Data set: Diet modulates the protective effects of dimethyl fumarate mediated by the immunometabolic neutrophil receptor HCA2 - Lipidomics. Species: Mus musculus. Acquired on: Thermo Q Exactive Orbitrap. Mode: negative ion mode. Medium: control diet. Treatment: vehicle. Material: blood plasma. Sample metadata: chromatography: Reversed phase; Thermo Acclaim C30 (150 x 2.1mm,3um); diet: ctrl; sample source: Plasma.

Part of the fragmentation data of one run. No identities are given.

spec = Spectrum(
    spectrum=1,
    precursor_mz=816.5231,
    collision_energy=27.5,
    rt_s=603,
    mass=np.array([168.0439,224.0699,269.2488,279.2332,281.2489,283.2435,293.2490,327.2324,494.3245,756.5567]),
    relInt=np.array([3.0,1.7,33.5,100.0,3.8,1.7,3.4,2.3,3.9,5.5])
)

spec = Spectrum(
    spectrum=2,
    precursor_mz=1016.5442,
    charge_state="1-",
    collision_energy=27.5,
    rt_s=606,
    mass=np.array([91.9756,98.0743,112.9871,337.6566,622.2980,720.4701]),
    relInt=np.array([28.7,6.3,100.0,7.7,8.3,7.3])
)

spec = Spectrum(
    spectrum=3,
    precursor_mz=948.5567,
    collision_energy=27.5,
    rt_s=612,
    mass=np.array([91.9714,91.9777,112.9873,120.9872,183.1098,322.1323,391.4571,473.4004,474.4012]),
    relInt=np.array([10.8,20.2,100.0,7.9,7.0,6.9,7.9,56.6,40.1])
)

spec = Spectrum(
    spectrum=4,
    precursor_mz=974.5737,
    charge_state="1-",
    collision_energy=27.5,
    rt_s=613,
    mass=np.array([91.9726,91.9789,112.9872,167.0627,328.8667,337.8412,595.8277,731.3446]),
    relInt=np.array([26.8,17.9,100.0,7.3,8.3,9.1,8.9,9.5])
)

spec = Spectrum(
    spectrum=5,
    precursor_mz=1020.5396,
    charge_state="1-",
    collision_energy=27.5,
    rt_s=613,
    mass=np.array([91.9762,112.9871,204.1985,544.6583,555.7476,991.4811]),
    relInt=np.array([17.2,100.0,9.0,9.5,10.4,11.4])
)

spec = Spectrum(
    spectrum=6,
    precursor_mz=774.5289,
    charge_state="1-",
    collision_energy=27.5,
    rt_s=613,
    mass=np.array([91.9780,208.0431,208.0633,230.7704,255.2330,281.2487,327.2296,331.2668,497.4636,565.1495]),
    relInt=np.array([22.2,9.3,9.2,9.0,54.6,100.0,13.2,10.1,8.1,9.2])
)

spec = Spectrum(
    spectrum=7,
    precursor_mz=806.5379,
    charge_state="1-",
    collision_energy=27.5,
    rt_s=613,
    mass=np.array([73.9383,91.9728,91.9790,176.1187,269.2489,271.1387,279.2329,301.2185,329.2485,331.1598]),
    relInt=np.array([17.7,60.1,41.8,20.4,37.0,21.3,100.0,32.0,36.7,23.4])
)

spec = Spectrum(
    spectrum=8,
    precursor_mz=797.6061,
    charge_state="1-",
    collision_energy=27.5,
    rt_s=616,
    mass=np.array([91.9722,91.9781,159.8790,241.2181,288.2929,288.3246,466.2938,633.2869,737.5724,794.0186]),
    relInt=np.array([9.6,9.3,4.5,34.2,100.0,5.4,6.5,4.4,6.9,4.5])
)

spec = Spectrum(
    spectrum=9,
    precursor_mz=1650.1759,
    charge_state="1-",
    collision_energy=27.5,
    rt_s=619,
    mass=np.array([279.2333,309.2409,402.0922,504.7737,540.1342,565.6263,756.5603,950.2391,1181.9291,1374.1501]),
    relInt=np.array([100.0,26.0,27.9,28.1,32.1,34.0,51.9,38.7,38.5,33.9])
)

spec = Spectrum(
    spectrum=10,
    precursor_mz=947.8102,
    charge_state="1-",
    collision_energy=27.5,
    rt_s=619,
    mass=np.array([73.9626,91.9759,112.9872,113.9903,174.0236,322.1213,473.4033]),
    relInt=np.array([1.5,7.1,100.0,4.2,1.8,1.7,2.1])
)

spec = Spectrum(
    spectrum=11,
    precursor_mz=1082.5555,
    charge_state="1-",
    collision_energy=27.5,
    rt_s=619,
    mass=np.array([91.9732,112.9871,124.0552,126.9120,180.9743,272.8192,838.3235,1055.4795]),
    relInt=np.array([18.9,100.0,5.6,5.3,5.4,6.4,6.2,6.7])
)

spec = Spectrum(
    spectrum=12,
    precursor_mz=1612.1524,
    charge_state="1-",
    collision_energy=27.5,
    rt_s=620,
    mass=np.array([255.2334,283.2408,283.2671,327.2337,602.2313,718.5517,743.2427,818.5680,819.5750,1000.4606]),
    relInt=np.array([100.0,22.4,31.8,57.2,20.9,21.6,22.6,29.1,25.7,22.9])
)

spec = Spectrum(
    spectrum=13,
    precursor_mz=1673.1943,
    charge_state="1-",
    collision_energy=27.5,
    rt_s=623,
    mass=np.array([127.6425,137.4213,172.6987,303.2347,417.6105,435.1243,1596.6316]),
    relInt=np.array([45.6,48.4,47.1,81.8,62.7,71.0,100.0])
)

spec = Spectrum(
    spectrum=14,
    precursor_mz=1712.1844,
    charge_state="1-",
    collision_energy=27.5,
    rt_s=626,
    mass=np.array([230.2569,283.2414,283.2683,327.1985,327.2334,362.1273,409.3101,487.8240,508.3406,818.5750]),
    relInt=np.array([5.9,27.7,63.4,10.6,100.0,7.2,8.0,7.9,21.1,60.2])
)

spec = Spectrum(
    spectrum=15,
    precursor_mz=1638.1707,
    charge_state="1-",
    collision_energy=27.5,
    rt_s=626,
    mass=np.array([255.2340,281.2489,282.2532,283.2651,327.2332,328.2375,744.5568,745.5579,818.5707,819.5714]),
    relInt=np.array([42.1,100.0,29.4,43.3,76.7,19.2,43.9,24.2,19.8,30.2])
)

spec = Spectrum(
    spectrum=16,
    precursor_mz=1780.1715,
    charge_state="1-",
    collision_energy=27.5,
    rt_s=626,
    mass=np.array([160.0195,202.1932,294.4059,345.3493,474.2423,683.2156,991.3011,1359.1659]),
    relInt=np.array([52.0,48.0,59.0,64.7,84.7,97.5,90.7,100.0])
)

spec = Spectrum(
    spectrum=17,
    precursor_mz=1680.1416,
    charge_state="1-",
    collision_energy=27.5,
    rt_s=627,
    mass=np.array([121.0535,121.9022,127.2710,239.5648,354.6353,618.5421,628.9249,1409.5978]),
    relInt=np.array([35.3,38.2,35.9,65.3,73.6,76.4,84.9,100.0])
)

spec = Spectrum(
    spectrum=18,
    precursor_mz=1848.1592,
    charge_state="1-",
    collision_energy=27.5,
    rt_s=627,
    mass=np.array([143.5550,148.4623,186.4855,190.7512,294.5009,420.3322,1275.0676,1662.8486]),
    relInt=np.array([47.6,48.3,69.2,69.8,75.0,75.8,96.7,100.0])
)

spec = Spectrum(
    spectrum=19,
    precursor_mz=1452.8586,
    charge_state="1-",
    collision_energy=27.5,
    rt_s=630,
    mass=np.array([158.0470,306.0835,308.1554,618.5871,889.9738,1234.0790,1452.8511]),
    relInt=np.array([29.0,100.0,20.4,24.6,23.2,26.4,77.0])
)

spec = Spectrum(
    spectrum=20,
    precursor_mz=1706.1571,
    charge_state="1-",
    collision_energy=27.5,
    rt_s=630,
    mass=np.array([177.6803,273.0067,279.6010,281.2491,302.5527,327.2329,351.5304,356.2527,1524.0167,1657.3080]),
    relInt=np.array([56.8,55.0,60.7,65.5,61.2,68.8,59.9,62.1,100.0,96.0])
)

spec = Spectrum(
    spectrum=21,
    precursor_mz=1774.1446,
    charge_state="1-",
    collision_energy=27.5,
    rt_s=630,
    mass=np.array([244.2721,273.6454,320.1011,330.2834,331.1168,344.7401,612.5508,736.5663,741.8998,759.1963]),
    relInt=np.array([83.1,73.5,84.8,74.1,76.9,74.7,87.6,100.0,88.7,97.6])
)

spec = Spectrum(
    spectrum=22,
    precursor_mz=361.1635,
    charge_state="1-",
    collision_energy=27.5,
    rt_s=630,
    mass=np.array([54.0521,91.9722,91.9781,94.9549,137.8582,214.2714,221.1557,236.1062,293.1768,345.8570]),
    relInt=np.array([6.9,18.0,22.1,8.9,9.8,10.1,68.0,100.0,39.7,10.9])
)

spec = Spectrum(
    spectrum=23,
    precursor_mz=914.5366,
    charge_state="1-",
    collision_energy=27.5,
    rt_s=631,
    mass=np.array([84.9059,91.9760,112.9874,144.0547,173.9293,179.9491,392.0835,413.7205,517.5056]),
    relInt=np.array([16.0,100.0,51.5,20.9,20.1,19.3,21.7,21.5,19.2])
)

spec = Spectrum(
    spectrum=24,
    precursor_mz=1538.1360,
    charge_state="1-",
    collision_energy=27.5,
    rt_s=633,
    mass=np.array([115.3941,255.2333,263.7587,281.2488,290.7761,480.3087,484.5824,718.5438,744.5556,779.5953]),
    relInt=np.array([3.8,100.0,4.0,68.8,4.0,5.1,4.4,18.7,20.7,4.7])
)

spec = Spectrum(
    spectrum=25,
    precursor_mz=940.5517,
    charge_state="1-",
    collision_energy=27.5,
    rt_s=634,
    mass=np.array([88.0020,91.9724,91.9784,112.9869,209.9036,332.8823]),
    relInt=np.array([3.9,9.8,6.6,100.0,4.3,4.6])
)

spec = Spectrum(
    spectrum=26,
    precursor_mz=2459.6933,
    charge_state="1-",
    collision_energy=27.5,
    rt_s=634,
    mass=np.array([205.2595,373.7130,400.8387,494.5394,514.6394,615.5715,905.3232,1082.9835]),
    relInt=np.array([52.2,65.4,79.0,65.1,67.5,77.9,88.8,100.0])
)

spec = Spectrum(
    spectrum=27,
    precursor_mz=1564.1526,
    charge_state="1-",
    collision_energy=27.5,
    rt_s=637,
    mass=np.array([168.0439,224.0704,255.2335,281.2489,462.2990,480.3101,744.5565]),
    relInt=np.array([1.8,1.2,31.8,100.0,1.2,6.0,39.0])
)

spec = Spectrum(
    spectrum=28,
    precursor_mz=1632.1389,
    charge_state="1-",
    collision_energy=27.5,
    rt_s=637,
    mass=np.array([112.9871,255.2336,281.2481,502.6897,697.2211,744.5536,763.9300,1404.1006,1406.4774,1573.2020]),
    relInt=np.array([100.0,16.9,50.8,7.3,7.4,20.1,9.2,8.7,9.0,9.0])
)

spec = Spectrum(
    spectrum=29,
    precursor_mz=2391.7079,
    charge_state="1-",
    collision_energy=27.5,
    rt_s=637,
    mass=np.array([193.5816,203.7319,255.2326,271.8234,281.2484,434.3387,744.5563,1065.5616,1105.0493,1905.8585]),
    relInt=np.array([9.6,11.2,36.7,13.4,100.0,11.8,46.1,15.5,17.9,18.3])
)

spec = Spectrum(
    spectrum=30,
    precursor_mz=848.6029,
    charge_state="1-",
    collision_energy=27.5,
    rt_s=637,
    mass=np.array([89.0251,90.1243,91.9757,115.0251,176.0401,259.3257,280.2346,281.2487,382.2637,382.9169]),
    relInt=np.array([100.0,4.1,21.9,4.9,4.9,5.4,4.5,16.5,4.6,4.7])
)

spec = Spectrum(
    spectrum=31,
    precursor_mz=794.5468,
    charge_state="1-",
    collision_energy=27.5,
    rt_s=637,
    mass=np.array([65.0485,91.9778,255.2330,281.2489,283.2635,303.2328,744.5517]),
    relInt=np.array([2.7,8.0,33.2,100.0,3.7,7.0,4.9])
)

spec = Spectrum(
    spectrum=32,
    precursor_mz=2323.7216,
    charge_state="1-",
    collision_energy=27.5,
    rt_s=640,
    mass=np.array([168.0445,255.2336,281.2490,282.2525,362.1877,480.3104,744.4279,744.5563,745.5515,1555.4547]),
    relInt=np.array([2.9,35.0,100.0,7.5,2.1,6.5,2.7,46.7,11.4,3.0])
)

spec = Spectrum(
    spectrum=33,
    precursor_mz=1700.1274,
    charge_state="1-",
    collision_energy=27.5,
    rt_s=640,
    mass=np.array([153.7248,159.3702,182.3191,255.3439,281.2504,386.1119,417.5686,505.2552,863.9611,973.7690]),
    relInt=np.array([43.6,43.8,44.9,50.4,72.9,61.6,61.5,73.9,100.0,84.5])
)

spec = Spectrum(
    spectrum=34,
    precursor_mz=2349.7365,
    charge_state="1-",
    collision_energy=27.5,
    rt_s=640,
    mass=np.array([255.2331,281.2482,282.2518,296.9759,361.7977,619.7448,713.1893,744.5555,770.5718,1401.4584]),
    relInt=np.array([28.1,100.0,7.4,8.0,7.5,9.1,9.3,31.9,17.7,11.5])
)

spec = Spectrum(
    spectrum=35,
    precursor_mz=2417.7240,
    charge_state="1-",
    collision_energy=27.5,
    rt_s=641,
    mass=np.array([246.4647,251.2267,281.2494,342.6102,348.6969,492.5446]),
    relInt=np.array([59.6,63.4,100.0,75.3,66.8,72.0])
)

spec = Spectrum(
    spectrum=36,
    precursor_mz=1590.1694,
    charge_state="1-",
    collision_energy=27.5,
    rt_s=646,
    mass=np.array([163.8615,196.2268,255.2328,281.2488,282.2529,744.5497,745.5596,770.5740,771.5759]),
    relInt=np.array([5.9,7.0,13.3,100.0,21.8,9.4,11.0,13.8,9.4])
)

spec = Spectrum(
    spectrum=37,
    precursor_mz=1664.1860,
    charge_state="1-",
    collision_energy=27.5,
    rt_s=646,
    mass=np.array([168.0437,259.2432,283.2645,284.2678,303.2332,304.2365,508.3409,509.3455,794.5718,795.5755]),
    relInt=np.array([2.3,6.2,42.5,8.1,100.0,22.2,10.3,2.5,25.6,19.8])
)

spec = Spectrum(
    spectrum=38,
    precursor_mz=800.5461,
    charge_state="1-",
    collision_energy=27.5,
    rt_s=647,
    mass=np.array([91.9742,198.0196,219.2625,227.9585,279.2071,279.2331,283.2646,419.2601,507.6124,800.5474]),
    relInt=np.array([6.1,1.7,1.7,1.5,1.5,100.0,32.8,1.6,1.5,3.7])
)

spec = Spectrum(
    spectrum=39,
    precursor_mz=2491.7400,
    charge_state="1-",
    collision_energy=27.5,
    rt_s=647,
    mass=np.array([257.7816,303.2342,343.2349,355.0053,369.7028,461.7232,998.8447,1380.1263,1701.9786,1783.4568]),
    relInt=np.array([74.9,100.0,57.0,63.5,57.5,63.3,94.4,78.6,79.8,84.7])
)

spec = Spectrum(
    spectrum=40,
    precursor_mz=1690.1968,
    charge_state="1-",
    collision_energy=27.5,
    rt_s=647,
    mass=np.array([199.1011,283.2655,303.2335,307.0958,360.2946,475.0341,673.8745,794.5691,820.5838,1087.6538]),
    relInt=np.array([10.5,24.4,100.0,11.3,16.3,12.9,15.0,18.5,21.7,17.2])
)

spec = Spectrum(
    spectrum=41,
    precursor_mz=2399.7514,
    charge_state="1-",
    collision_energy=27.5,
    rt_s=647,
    mass=np.array([255.2326,273.4164,281.2488,303.2325,315.3749,363.7359,616.7968,681.2466,2208.5352]),
    relInt=np.array([27.5,18.2,100.0,38.5,19.5,23.5,23.2,23.0,26.9])
)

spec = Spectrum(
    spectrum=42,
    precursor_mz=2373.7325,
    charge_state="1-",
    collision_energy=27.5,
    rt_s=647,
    mass=np.array([180.1001,264.4373,281.2491,284.6472,303.2338,343.0592,570.6197,1786.6571,1801.9590,2078.8674]),
    relInt=np.array([19.9,26.6,100.0,26.8,36.2,35.9,38.5,37.9,40.1,40.4])
)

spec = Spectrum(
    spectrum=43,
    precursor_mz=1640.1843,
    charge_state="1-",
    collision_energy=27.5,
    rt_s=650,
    mass=np.array([168.0441,255.2336,279.2332,281.2488,283.2642,303.2335,307.2647,508.3388,770.5707,794.5700]),
    relInt=np.array([6.8,8.8,21.9,100.0,48.5,97.9,35.6,12.5,37.3,38.9])
)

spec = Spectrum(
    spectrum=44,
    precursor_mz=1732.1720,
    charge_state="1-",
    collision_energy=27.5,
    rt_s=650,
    mass=np.array([175.0757,283.2644,300.4183,303.2328,304.2363,326.4634,352.0175,440.4503,794.5768,795.5780]),
    relInt=np.array([10.4,41.0,12.4,100.0,28.9,11.8,13.4,15.4,24.8,33.1])
)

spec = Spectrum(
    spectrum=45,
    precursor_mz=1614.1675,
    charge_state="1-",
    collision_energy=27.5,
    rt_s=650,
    mass=np.array([168.0446,255.2334,259.2439,281.2488,283.2643,303.2332,480.3083,508.3418,744.5552,794.5687]),
    relInt=np.array([4.8,33.1,5.3,96.9,44.4,100.0,8.7,9.8,32.0,32.1])
)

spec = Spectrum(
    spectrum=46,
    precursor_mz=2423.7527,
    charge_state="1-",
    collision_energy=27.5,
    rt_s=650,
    mass=np.array([255.2330,281.2488,283.2643,303.2333,485.8817,744.5578,794.5677,795.5770,972.1030,982.2950]),
    relInt=np.array([19.2,65.3,49.1,100.0,10.0,26.3,47.1,15.0,11.0,10.7])
)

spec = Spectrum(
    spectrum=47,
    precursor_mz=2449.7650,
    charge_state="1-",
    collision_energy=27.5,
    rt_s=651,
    mass=np.array([281.2480,283.2641,303.2330,307.2648,508.3404,761.5551,770.5811,794.5716,1556.5645,1612.9222]),
    relInt=np.array([44.2,37.6,100.0,18.0,10.3,11.6,17.1,29.0,13.3,13.2])
)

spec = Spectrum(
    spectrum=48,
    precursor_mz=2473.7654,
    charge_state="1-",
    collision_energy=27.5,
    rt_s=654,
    mass=np.array([224.0704,259.2424,283.2644,284.2653,303.2330,304.2366,508.3426,794.5714,795.5745,1793.8564]),
    relInt=np.array([2.0,5.5,40.3,1.7,100.0,6.7,9.9,45.7,9.1,1.9])
)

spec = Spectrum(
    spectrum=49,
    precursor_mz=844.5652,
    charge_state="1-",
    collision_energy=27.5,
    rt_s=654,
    mass=np.array([91.9745,163.9137,281.2473,283.2645,297.9520,303.2331,303.3342,307.2631,495.8596,508.3409]),
    relInt=np.array([20.1,4.2,9.8,35.6,5.0,100.0,4.2,8.9,4.8,4.2])
)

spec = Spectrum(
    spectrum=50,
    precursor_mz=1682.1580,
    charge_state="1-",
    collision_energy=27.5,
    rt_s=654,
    mass=np.array([131.7473,144.1065,205.7994,242.0184,280.2310,284.9124,406.9848,496.9601,765.4642]),
    relInt=np.array([43.2,51.3,56.6,79.9,76.8,69.0,89.5,100.0,89.2])
)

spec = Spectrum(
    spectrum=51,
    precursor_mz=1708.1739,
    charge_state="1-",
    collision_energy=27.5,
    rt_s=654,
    mass=np.array([147.5329,155.3169,238.8239,268.4087,289.4994,797.7708,907.7007,969.5493,1067.4900,1264.7803]),
    relInt=np.array([47.2,49.2,60.0,71.9,65.2,79.7,92.2,82.9,96.4,100.0])
)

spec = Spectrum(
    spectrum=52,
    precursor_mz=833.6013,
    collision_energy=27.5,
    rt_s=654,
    mass=np.array([91.9762,229.1963,281.2473,282.2517,283.2434,284.2471,307.2659,327.2328,328.2364,523.3235]),
    relInt=np.array([79.5,26.8,29.2,31.0,72.0,52.2,26.6,100.0,89.2,27.1])
)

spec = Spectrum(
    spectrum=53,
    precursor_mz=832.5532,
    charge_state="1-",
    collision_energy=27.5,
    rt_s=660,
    mass=np.array([91.9731,279.2334,280.2362,281.2466,282.2524,283.2389,284.2686,308.2681,327.2336,522.3232]),
    relInt=np.array([18.4,77.5,65.1,42.3,19.5,53.7,32.3,21.6,100.0,24.2])
)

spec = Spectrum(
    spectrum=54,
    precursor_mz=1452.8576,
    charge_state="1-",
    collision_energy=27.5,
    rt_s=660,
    mass=np.array([158.0482,186.0425,306.0835,399.4301,571.4167,759.8515,1016.4186,1145.7598,1161.6094,1452.8745]),
    relInt=np.array([32.0,22.1,82.0,23.9,24.2,22.9,27.5,45.3,24.5,100.0])
)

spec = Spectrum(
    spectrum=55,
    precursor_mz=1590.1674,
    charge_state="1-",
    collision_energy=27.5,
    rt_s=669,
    mass=np.array([255.2335,279.2340,281.2504,283.2656,484.4149,579.6539,744.5557,770.5770,804.3477,1369.3865]),
    relInt=np.array([29.8,100.0,79.6,39.7,22.7,28.0,32.2,43.2,28.2,29.1])
)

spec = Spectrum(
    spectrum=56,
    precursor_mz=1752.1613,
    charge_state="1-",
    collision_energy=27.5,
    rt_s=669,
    mass=np.array([125.1353,172.7986,408.4902,453.8522,531.6688]),
    relInt=np.array([53.4,67.1,100.0,96.5,86.4])
)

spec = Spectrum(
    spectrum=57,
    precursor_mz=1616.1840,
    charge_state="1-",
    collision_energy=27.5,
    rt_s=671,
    mass=np.array([168.0440,224.0699,279.2332,283.2644,490.3332,508.3411,770.5716]),
    relInt=np.array([1.7,1.9,100.0,33.6,1.3,7.2,35.2])
)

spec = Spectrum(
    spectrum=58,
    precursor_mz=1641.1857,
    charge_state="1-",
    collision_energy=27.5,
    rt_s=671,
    mass=np.array([279.2333,280.2367,283.2358,283.2641,284.2677,303.2326,304.2370,770.5712,771.5733,794.5818]),
    relInt=np.array([100.0,20.6,8.3,57.2,11.8,79.3,16.0,24.6,16.1,20.3])
)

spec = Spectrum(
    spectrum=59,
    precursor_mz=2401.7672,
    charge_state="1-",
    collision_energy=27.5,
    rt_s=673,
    mass=np.array([168.0436,224.0697,279.2332,280.2361,283.2645,284.2680,490.3327,508.3421,770.5717,771.5737]),
    relInt=np.array([1.4,1.7,100.0,6.9,36.2,2.4,1.5,7.1,47.1,10.1])
)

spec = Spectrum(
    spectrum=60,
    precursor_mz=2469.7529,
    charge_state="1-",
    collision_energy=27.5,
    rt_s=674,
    mass=np.array([175.8426,219.9836,254.5364,279.2323,283.2649,563.0616,681.3138,770.5739,771.5733,833.7556]),
    relInt=np.array([8.3,9.3,10.2,100.0,29.9,18.0,16.0,65.6,21.7,12.2])
)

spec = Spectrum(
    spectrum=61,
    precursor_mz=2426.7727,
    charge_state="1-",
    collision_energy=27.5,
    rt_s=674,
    mass=np.array([279.2330,283.2641,303.2336,322.7319,770.5723,771.5674]),
    relInt=np.array([100.0,47.0,32.3,10.7,30.0,15.8])
)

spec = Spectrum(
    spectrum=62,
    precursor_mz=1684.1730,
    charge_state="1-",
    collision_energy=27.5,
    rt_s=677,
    mass=np.array([218.0621,242.4509,279.2326,280.2368,283.2648,313.6408,440.4416,770.5678,771.5718,798.2007]),
    relInt=np.array([11.1,11.2,100.0,22.4,44.7,11.6,12.5,21.3,21.0,13.9])
)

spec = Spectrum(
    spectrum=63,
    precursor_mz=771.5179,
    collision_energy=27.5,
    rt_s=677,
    mass=np.array([91.9750,168.0441,224.0703,279.2332,280.2365,283.2319,283.2644,284.2676,508.3399,509.3445]),
    relInt=np.array([2.3,5.0,3.1,100.0,71.8,1.1,34.8,23.8,1.6,2.9])
)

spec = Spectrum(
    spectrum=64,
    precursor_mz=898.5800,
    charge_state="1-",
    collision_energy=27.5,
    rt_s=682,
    mass=np.array([91.9721,91.9781,112.9871,183.0264,279.2336,283.2625,564.5609,650.4623,665.0291,811.0983]),
    relInt=np.array([1.7,2.8,100.0,1.1,3.7,1.6,1.1,1.2,1.1,1.3])
)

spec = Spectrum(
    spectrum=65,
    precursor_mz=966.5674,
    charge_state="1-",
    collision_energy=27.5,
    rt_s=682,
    mass=np.array([91.9734,91.9793,110.8813,112.9872,144.1620,180.9739,181.2265,279.2319,340.7767,554.9797]),
    relInt=np.array([7.0,4.0,2.0,100.0,2.2,4.2,1.9,2.3,2.2,2.3])
)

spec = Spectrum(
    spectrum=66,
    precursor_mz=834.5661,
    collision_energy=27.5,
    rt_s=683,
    mass=np.array([91.9733,279.2329,280.2383,281.2397,283.2419,283.2694,303.2333,327.2334,480.3082,524.3361]),
    relInt=np.array([8.9,9.5,15.1,9.2,23.6,38.1,100.0,51.6,7.7,11.6])
)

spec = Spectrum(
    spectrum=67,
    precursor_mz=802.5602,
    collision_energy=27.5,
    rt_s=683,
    mass=np.array([91.9723,91.9781,151.9251,237.9397,255.2337,279.2337,355.9227,357.9065,525.3811,655.6647]),
    relInt=np.array([21.7,18.3,9.4,9.1,38.9,100.0,9.0,11.5,9.9,9.7])
)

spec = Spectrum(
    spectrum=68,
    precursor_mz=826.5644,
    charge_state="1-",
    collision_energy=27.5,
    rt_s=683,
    mass=np.array([91.9723,91.9783,100.8895,200.7615,219.1930,255.2341,303.2319,305.2481,419.9114,510.7394]),
    relInt=np.array([55.0,53.4,24.1,24.4,28.4,40.0,73.1,100.0,25.6,26.1])
)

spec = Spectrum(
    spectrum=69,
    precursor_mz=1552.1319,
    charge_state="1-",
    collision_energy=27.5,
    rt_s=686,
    mass=np.array([173.1037,283.2652,303.2332,347.7362,525.7303,728.0925,766.5474,876.3332,942.6142,1403.5828]),
    relInt=np.array([8.0,52.9,100.0,10.6,12.4,13.7,23.0,13.0,13.5,17.6])
)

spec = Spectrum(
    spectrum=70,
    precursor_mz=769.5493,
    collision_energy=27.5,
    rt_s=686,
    mass=np.array([64.9354,72.8872,91.9748,239.3035,242.8565,284.2691,304.2374,305.2414,315.2844]),
    relInt=np.array([20.0,19.2,100.0,22.3,27.6,24.0,53.2,31.1,23.4])
)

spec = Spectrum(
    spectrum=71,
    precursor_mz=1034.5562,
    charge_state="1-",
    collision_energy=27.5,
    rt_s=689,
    mass=np.array([91.9751,112.9872,180.9744,214.2656,224.2080,288.7024,407.4618,512.9673,597.6312]),
    relInt=np.array([13.4,100.0,6.0,3.3,3.3,3.5,3.6,3.3,3.6])
)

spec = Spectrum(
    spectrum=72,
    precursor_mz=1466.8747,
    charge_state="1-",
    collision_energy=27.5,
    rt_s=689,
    mass=np.array([101.3255,306.0840,1301.1606,1466.8611]),
    relInt=np.array([26.2,86.3,36.8,100.0])
)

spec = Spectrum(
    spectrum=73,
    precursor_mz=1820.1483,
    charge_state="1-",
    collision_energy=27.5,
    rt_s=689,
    mass=np.array([126.4500,154.2500,171.3287,180.9745,282.6307,423.9177,487.3212,503.9015,1080.1097,1283.2642]),
    relInt=np.array([40.6,45.6,49.7,52.4,54.8,73.4,76.7,68.1,100.0,86.3])
)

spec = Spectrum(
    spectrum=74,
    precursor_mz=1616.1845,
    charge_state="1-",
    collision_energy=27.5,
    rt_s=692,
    mass=np.array([246.6331,264.8426,279.2331,283.2643,289.0933,290.4659,317.6278,332.1941,425.0732,770.5760]),
    relInt=np.array([6.8,7.7,100.0,28.4,7.9,9.8,8.2,7.6,8.6,30.1])
)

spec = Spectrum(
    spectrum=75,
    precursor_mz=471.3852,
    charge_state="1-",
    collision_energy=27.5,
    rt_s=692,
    mass=np.array([50.9092,66.9155,91.9768,227.0361,302.2599,357.3336,465.2620,471.3846]),
    relInt=np.array([1.2,1.2,6.2,1.5,1.4,1.5,1.5,100.0])
)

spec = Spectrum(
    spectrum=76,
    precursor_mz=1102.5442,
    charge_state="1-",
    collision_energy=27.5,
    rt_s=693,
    mass=np.array([91.9715,91.9778,112.9872,180.9749,228.8636,248.9608,523.9308,1001.2839]),
    relInt=np.array([9.1,19.3,100.0,10.7,4.8,9.3,4.3,5.6])
)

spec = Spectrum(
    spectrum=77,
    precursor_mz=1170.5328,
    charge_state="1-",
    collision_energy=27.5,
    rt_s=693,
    mass=np.array([91.9751,112.9872,139.0787,139.1318,180.9741,248.9601,526.1190,579.1880]),
    relInt=np.array([33.1,100.0,6.3,8.0,17.8,17.2,7.8,9.5])
)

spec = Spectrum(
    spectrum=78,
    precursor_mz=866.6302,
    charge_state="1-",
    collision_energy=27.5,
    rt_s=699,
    mass=np.array([91.9772,105.0093,128.9184,331.2342,331.2644,474.3332,492.3479,674.1962,806.6085]),
    relInt=np.array([15.6,2.3,3.2,2.0,100.0,3.2,9.5,3.1,10.2])
)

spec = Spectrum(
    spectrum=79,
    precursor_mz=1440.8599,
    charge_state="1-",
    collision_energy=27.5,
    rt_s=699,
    mass=np.array([118.9478,213.2162,225.8095,306.0822,443.2065,634.8331,840.2588,1133.7703,1144.8105,1440.8546]),
    relInt=np.array([23.8,26.4,26.3,100.0,23.8,28.7,32.3,39.9,27.1,92.7])
)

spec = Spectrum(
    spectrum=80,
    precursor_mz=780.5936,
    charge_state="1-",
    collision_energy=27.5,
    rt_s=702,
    mass=np.array([91.9749,100.9953,279.2335,331.2653,493.5810,525.9983]),
    relInt=np.array([66.2,14.6,17.1,100.0,18.3,20.3])
)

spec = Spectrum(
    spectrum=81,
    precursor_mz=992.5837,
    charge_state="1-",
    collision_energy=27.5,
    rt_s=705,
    mass=np.array([91.9749,112.9872,294.2668,305.2499,307.1528,358.8847,587.6261,619.8860,648.3651,773.6439]),
    relInt=np.array([10.7,100.0,2.2,3.0,2.3,3.1,2.4,2.4,2.8,2.6])
)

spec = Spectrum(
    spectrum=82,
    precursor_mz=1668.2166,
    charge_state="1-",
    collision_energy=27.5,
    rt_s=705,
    mass=np.array([170.6256,182.3139,243.6910,256.2781,283.2649,305.2486,508.3423,796.5814,1318.4200,1368.6316]),
    relInt=np.array([5.2,4.9,5.7,7.2,37.5,100.0,11.4,37.9,8.7,9.6])
)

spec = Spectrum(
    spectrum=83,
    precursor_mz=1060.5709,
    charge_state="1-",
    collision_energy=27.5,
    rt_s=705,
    mass=np.array([91.9750,112.9871,135.8726,180.9751,186.2302,254.7544,261.3266]),
    relInt=np.array([16.5,100.0,5.1,5.7,4.6,4.8,4.5])
)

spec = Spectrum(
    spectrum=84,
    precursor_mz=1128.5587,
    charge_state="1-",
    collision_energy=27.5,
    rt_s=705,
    mass=np.array([91.9717,91.9781,112.9871,180.9743,183.0183,200.8831,209.8160]),
    relInt=np.array([22.8,47.0,100.0,15.2,8.4,9.1,8.0])
)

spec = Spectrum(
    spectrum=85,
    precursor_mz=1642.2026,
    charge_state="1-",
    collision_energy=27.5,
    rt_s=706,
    mass=np.array([126.9390,195.4402,213.1237,279.2331,283.2647,305.2480,402.3842,609.6923]),
    relInt=np.array([14.6,20.2,19.1,100.0,62.0,67.5,24.4,37.1])
)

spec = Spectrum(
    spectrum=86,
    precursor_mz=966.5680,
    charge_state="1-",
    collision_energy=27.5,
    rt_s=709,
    mass=np.array([91.9716,91.9779,112.9873,179.0317,790.5110]),
    relInt=np.array([45.0,92.7,100.0,15.6,16.6])
)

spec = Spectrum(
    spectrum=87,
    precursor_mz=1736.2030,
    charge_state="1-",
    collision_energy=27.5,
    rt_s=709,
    mass=np.array([169.3990,183.2727,184.1839,207.9600,277.8554,305.2455,497.6086,508.2177,614.9568]),
    relInt=np.array([63.2,71.6,63.0,73.5,75.0,84.1,92.8,100.0,86.5])
)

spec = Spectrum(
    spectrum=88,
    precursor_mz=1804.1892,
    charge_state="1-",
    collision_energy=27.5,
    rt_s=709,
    mass=np.array([166.9387,223.8617,272.2208,294.7419,386.0505,443.6608,444.1001,502.0753,761.8190,858.5681]),
    relInt=np.array([64.3,77.7,76.8,75.0,84.7,96.5,86.3,98.1,100.0,99.1])
)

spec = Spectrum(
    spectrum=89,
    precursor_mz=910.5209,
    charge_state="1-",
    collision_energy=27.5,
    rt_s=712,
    mass=np.array([91.9739,112.9876,283.2437,309.0646,327.2335,366.7983,464.3155,735.9968,774.5458,790.2946]),
    relInt=np.array([36.2,21.5,44.0,9.4,100.0,10.7,26.5,9.5,31.2,9.5])
)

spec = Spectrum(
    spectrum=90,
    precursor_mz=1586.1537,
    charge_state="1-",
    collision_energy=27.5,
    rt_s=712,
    mass=np.array([109.3739,115.3120,163.7224,179.5240,214.5746,327.2345,350.8333,489.5932,705.2760,1444.5430]),
    relInt=np.array([19.2,21.9,23.9,25.4,27.8,100.0,33.2,42.8,41.0,48.8])
)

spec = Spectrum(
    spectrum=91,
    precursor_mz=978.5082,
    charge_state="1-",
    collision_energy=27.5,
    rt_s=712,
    mass=np.array([91.9733,112.9872,191.8102,279.9101,283.2429,301.7754,327.2343,774.5402,880.8289,943.3550]),
    relInt=np.array([27.9,41.1,17.6,18.8,32.8,18.2,100.0,43.4,18.8,22.6])
)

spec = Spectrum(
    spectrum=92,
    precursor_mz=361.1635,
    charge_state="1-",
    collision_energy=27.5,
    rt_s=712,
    mass=np.array([71.0140,89.9839,91.9776,123.9589,220.1493,221.1553,236.1062,284.0131,293.1766,355.0410]),
    relInt=np.array([7.3,7.1,8.9,8.5,11.9,58.6,100.0,8.8,29.6,8.3])
)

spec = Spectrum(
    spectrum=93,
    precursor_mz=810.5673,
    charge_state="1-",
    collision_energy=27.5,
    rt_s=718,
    mass=np.array([91.9754,148.9238,259.2433,279.2344,303.2328,524.3347,698.6732,799.0221,810.5660]),
    relInt=np.array([11.0,3.6,9.9,6.5,100.0,3.9,3.3,3.6,5.5])
)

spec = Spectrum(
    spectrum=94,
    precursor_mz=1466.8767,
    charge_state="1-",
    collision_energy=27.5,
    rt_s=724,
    mass=np.array([120.9517,160.9469,306.0828,352.0892,421.3330,778.3594,1107.7897,1378.6571,1466.8625]),
    relInt=np.array([30.4,32.0,87.9,36.7,34.8,37.1,37.7,38.8,100.0])
)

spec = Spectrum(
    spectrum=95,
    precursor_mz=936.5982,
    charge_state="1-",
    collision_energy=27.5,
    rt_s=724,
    mass=np.array([70.9593,72.0574,91.9768,112.9872,240.7537,406.2258,445.1578]),
    relInt=np.array([9.5,11.0,44.8,100.0,10.8,11.3,12.3])
)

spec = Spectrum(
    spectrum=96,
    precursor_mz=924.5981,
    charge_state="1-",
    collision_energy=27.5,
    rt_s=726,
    mass=np.array([74.9461,91.9740,112.9870,185.9920,536.1642,681.7169,748.2872]),
    relInt=np.array([3.7,17.7,100.0,4.0,5.4,4.4,4.1])
)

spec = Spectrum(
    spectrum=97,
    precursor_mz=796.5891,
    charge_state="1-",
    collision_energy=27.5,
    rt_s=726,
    mass=np.array([91.9722,91.9787,104.8458,180.9137,283.2644,305.2488,374.7020,503.7314,508.3433,589.0447]),
    relInt=np.array([11.3,9.8,4.0,4.2,37.9,100.0,4.2,4.7,4.6,3.9])
)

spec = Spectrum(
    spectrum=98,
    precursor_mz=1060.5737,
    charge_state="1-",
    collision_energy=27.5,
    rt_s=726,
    mass=np.array([91.9763,112.9873,180.9740,565.5971,567.5751,720.8445,874.7756]),
    relInt=np.array([38.3,100.0,9.4,7.2,6.9,8.2,10.4])
)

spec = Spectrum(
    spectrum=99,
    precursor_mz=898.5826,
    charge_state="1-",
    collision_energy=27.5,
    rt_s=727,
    mass=np.array([74.2324,83.6723,91.9734,112.9872,124.4488,129.6513,136.3496,160.7110,163.2810,220.6594]),
    relInt=np.array([10.8,11.4,38.2,100.0,13.5,11.7,12.7,12.4,16.0,12.4])
)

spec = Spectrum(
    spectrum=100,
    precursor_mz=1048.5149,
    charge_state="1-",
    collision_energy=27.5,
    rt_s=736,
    mass=np.array([91.9778,112.9873,178.8765,283.2425,327.2335,776.5578]),
    relInt=np.array([53.6,100.0,16.0,32.8,74.0,72.0])
)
